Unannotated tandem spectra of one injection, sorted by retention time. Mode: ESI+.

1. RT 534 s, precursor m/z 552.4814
50-100%: 549.372 550.378 552.477
15-50%: 107.969 142.101 177.108 195.137 217.047 234.217 238.805 266.257 283.261 284.292 285.836 424.996 429.281 471.975 534.485 535.532 536.465 537.461 550.631

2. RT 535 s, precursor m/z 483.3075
50-100%: 483.309
15-50%: 101.068 133.085 177.092 217.079 237.229 307.817 412.827 418.700 444.735 476.342
4-15%: 215.040 279.915 320.778 360.783 365.298 397.177 399.288 418.769 441.292 464.404 481.410

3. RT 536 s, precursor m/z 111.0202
50-100%: 94.042

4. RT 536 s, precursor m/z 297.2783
50-100%: 83.087 97.104 157.128 162.909 177.168 179.971 184.887 233.229 238.885 251.234
15-50%: 86.056 105.049 111.119 113.099 121.101 125.093 125.135 205.191 219.941 228.893 260.858 297.282

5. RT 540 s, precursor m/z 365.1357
50-100%: 365.135
15-50%: 81.070 99.973 158.964 184.884 227.955 250.864 291.147 305.165 318.866 319.047 320.867 347.033 347.270 347.681 363.177 363.287
4-15%: 196.871 208.244 229.835
0-4%: 198.890

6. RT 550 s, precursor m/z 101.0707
50-100%: 101.071
15-50%: 80.019

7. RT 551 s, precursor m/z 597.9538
50-100%: 115.111 173.155
15-50%: 97.067 99.078 101.096 174.149 175.140 204.152 205.194 212.172 214.152 231.103 232.186 241.195 243.178 269.721 270.222 272.200 298.742 307.747 349.195 397.250

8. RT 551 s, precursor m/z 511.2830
50-100%: 142.938
15-50%: 511.283
4-15%: 119.083 121.101 133.083 142.905 144.935 157.106 160.853 160.952 168.916 175.118 177.113 193.124 226.954 263.852 275.034 288.849 308.899 466.429 489.751 508.556

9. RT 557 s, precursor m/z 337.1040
50-100%: 337.105
15-50%: 221.113 273.266 290.866 294.140 321.291 335.159
4-15%: 123.119 226.876 291.269 302.289 319.284 334.988 335.385
0-4%: 237.266

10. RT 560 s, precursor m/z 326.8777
50-100%: 90.975 158.964
15-50%: 121.105 215.862 235.097 238.889 268.770 282.823 287.913 311.220
4-15%: 184.887 277.880

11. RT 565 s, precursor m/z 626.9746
50-100%: 173.154
15-50%: 115.112 116.120 117.088 173.104 185.131 214.154 231.189 233.178 261.886 290.252 291.212 301.219 328.839 358.175 359.255 365.283 409.014 463.239 464.832 562.394 597.457

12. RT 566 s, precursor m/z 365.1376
50-100%: 365.136
15-50%: 90.975 132.988 144.024 158.962 159.002 169.192 184.888 185.902 190.909 235.054 320.868 351.233
4-15%: 87.048 198.988 226.951 252.873
0-4%: 163.951

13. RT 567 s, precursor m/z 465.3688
50-100%: 90.976 117.055 158.966 184.889 192.053 226.951 232.904 382.183 463.261
15-50%: 91.981 107.969 133.099 226.981 255.202 284.819 306.837 399.256 403.833 405.328 419.815 449.367 463.312

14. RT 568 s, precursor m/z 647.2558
50-100%: 164.920 233.168
15-50%: 101.096 113.135 164.961 175.132 190.923 225.185 228.767 262.859 264.709 278.905 301.281 301.913 326.870 349.266 401.324 411.362 416.717 418.289 485.843 647.262

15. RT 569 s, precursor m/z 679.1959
50-100%: 142.936 255.234 283.267
15-50%: 111.117 133.080 216.927 226.957 260.864 263.303 263.875 264.848 310.904 311.336 327.100 344.870 346.868 371.939 379.255 397.863 446.309 512.777 676.567

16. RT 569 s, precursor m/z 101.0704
50-100%: 101.070 101.510
15-50%: 100.946

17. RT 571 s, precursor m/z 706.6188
50-100%: 283.265 706.616
15-50%: 133.091 165.091 225.182 243.176 256.235 269.251 284.266 297.272 298.678 301.910 372.146
4-15%: 125.099 194.120 241.221 277.258 282.776 290.870 431.228 460.340 470.328

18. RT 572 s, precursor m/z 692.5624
50-100%: 130.970 281.251 315.199 692.570
15-50%: 95.086 117.092 164.923 201.134 204.105 226.957 236.929 253.226 256.239 283.258 285.185 297.261 303.830 337.223 360.266 487.098 690.611 690.973

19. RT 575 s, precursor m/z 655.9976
50-100%: 117.091 173.156 226.953 289.241 327.766 352.897 653.502 654.497
15-50%: 115.118 175.129 214.152 216.919 232.186 233.176 235.917 270.232 272.206 290.835 301.222 367.269 541.917 563.395

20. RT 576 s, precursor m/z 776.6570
50-100%: 281.249 295.268 307.263 309.278 776.666
15-50%: 140.075 175.129 177.113 216.927 227.200 279.224 292.859 299.070 310.296 348.816 369.352 414.302 487.782 501.857 622.798 669.465 731.147

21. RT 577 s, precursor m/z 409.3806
50-100%: 94.076 148.121 149.131 150.141 151.153 159.120 160.117 162.901 177.166 187.145 195.123 199.140 227.122 240.893 243.941 253.839 258.909 258.983 271.249 283.247 296.066 340.788

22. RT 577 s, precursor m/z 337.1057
50-100%: 289.850 337.103
15-50%: 88.995 132.986 135.007 226.029 254.983 312.852 317.844 320.287 335.222

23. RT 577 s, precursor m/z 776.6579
50-100%: 309.276
15-50%: 184.884 186.906 216.927 269.249 273.263 279.231 281.247 281.307 295.102 297.281 299.056 304.863 317.001 320.985 343.332 443.721 493.338 660.464 736.813 774.715 776.659

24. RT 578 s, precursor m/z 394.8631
50-100%: 158.962 184.892 226.949 247.240 350.798
15-50%: 90.977 90.984 101.060 116.971 172.116 176.986 190.906 196.985 279.097 316.813 323.261 325.072 349.195 378.353 378.786 393.229 393.343

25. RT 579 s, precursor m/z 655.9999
50-100%: 117.088 173.152
15-50%: 115.112 174.170 175.134 189.152 218.923 226.954 243.172 268.861 272.203 272.695 293.210 316.852 342.777 352.882 387.260 524.379 563.154 589.515 637.463 653.494

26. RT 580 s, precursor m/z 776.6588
50-100%: 115.111 158.965 269.243 282.245 309.279 310.284 336.770 607.298 774.637 776.659
15-50%: 169.192 175.032 245.228 257.252 269.726 442.855 469.283 505.778 606.250 704.834 774.062 774.561

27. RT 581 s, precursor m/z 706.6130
50-100%: 269.145 282.253 283.266 359.870 704.597 706.612
15-50%: 165.925 225.187 268.241 269.254 281.250 295.256 346.789 404.924 469.792 528.736 562.478 563.367 578.094 619.459 687.011 692.759

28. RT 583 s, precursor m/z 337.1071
50-100%: 337.105
15-50%: 132.986 186.942 190.902 222.926 270.975 288.170 335.182
4-15%: 222.905
0-4%: 279.792

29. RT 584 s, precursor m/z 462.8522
50-100%: 158.965 226.952
15-50%: 90.975 158.056 159.969 170.114 183.209 190.912 200.953 235.920 265.187 265.223 294.948 296.233 296.860 350.798 352.796 394.799 395.799 396.828 418.789 444.190

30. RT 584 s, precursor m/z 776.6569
50-100%: 281.250 309.283 776.653
15-50%: 90.977 117.091 125.161 159.138 161.125 226.951 228.923 235.243 266.257 268.959 308.268 310.284 321.248 360.228 361.761 455.362 613.471 773.149 774.550

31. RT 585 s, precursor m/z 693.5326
50-100%: 101.096 115.111 173.155 255.230 272.197 693.526
15-50%: 117.094 174.160 175.129 189.166 214.189 222.882 231.198 270.222 272.705 284.272 285.820 298.736 302.061 349.273 463.355 685.520

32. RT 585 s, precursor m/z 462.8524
50-100%: 90.978 107.962 158.961 226.952 239.150 296.879 308.885 448.415
15-50%: 90.063 183.210 184.888 196.869 214.941 227.958 242.850 258.002 266.195 268.966 298.878 312.666 349.909 444.195

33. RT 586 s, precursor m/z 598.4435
50-100%: 129.093 132.989 152.113 158.958 176.156 206.898 226.954 243.948 255.222 281.237 305.742 419.249 583.445
15-50%: 174.866 218.915 234.232 283.265 295.119 306.215 551.707 580.538 596.472

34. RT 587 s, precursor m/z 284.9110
50-100%: 216.924 279.905 283.154
15-50%: 80.947 147.005 148.932 233.897 243.889 251.078 265.149 268.304 280.910 281.901 283.264
4-15%: 204.756

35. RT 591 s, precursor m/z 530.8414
50-100%: 83.058 90.978 226.949
15-50%: 87.100 176.973 184.890 216.918 227.958 236.886 298.895 299.245 302.207 346.777 362.923 396.833 403.250 414.764 418.798 455.286 462.722 488.775 505.882

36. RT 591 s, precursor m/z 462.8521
50-100%: 158.964 226.951
15-50%: 90.975 99.117 133.087 184.212 186.887 210.216 226.981 228.905 249.126 267.205 268.969 284.819 296.874 307.137 323.129 324.918 326.874 342.794 392.878 443.180

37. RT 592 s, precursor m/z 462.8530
50-100%: 90.976 226.954
15-50%: 80.950 85.104 107.971 139.110 148.036 158.968 163.003 182.970 183.204 211.050 226.987 264.893 265.165 313.018 334.814 350.813 351.886 352.811 395.013 414.367

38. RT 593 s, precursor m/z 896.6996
50-100%: 186.124 226.947 253.218 281.250 298.112 894.708 896.703
15-50%: 87.044 90.975 117.092 215.833 218.200 219.211 234.999 255.231 271.033 295.082 425.279 454.281 594.478 657.514 894.102

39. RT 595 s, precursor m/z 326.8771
50-100%: 90.976 158.966
15-50%: 80.945 130.154 159.806 160.110 169.084 174.136 184.884 247.900 253.839 260.947 265.871 276.873 285.228 300.088 308.190
4-15%: 114.980 267.185 305.178

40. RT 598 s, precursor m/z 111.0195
50-100%: 88.022 88.998 97.011 98.007 98.959 100.012 106.018 109.020 111.017
15-50%: 88.002 88.056 92.961 102.023
4-15%: 109.074

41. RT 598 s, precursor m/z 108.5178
50-100%: 98.013
15-50%: 90.950 92.896 95.010 95.029 96.008 97.012 99.002 101.010 106.014
4-15%: 89.006 89.963

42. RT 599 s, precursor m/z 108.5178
50-100%: 98.014
15-50%: 87.003 90.947 95.016 95.962 97.009
4-15%: 88.003 88.022 88.039 89.967 96.012 96.922 98.966 100.015 101.012 107.017

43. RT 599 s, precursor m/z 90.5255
50-100%: 79.019 88.022
15-50%: 75.009 81.880 87.005
4-15%: 86.119

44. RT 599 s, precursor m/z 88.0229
50-100%: 88.022
15-50%: 79.018

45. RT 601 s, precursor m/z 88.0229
50-100%: 76.932 79.020 79.980 88.023
15-50%: 86.005

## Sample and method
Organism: Homo sapiens
MS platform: maXis
Study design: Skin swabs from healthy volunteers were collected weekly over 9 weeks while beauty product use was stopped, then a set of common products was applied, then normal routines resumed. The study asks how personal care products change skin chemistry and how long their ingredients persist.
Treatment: personal products resumed
Material: skin swab, Face
Time: week 9
Clinical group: healthy
Method: C18 positive ESI, maXis Q-TOF
Data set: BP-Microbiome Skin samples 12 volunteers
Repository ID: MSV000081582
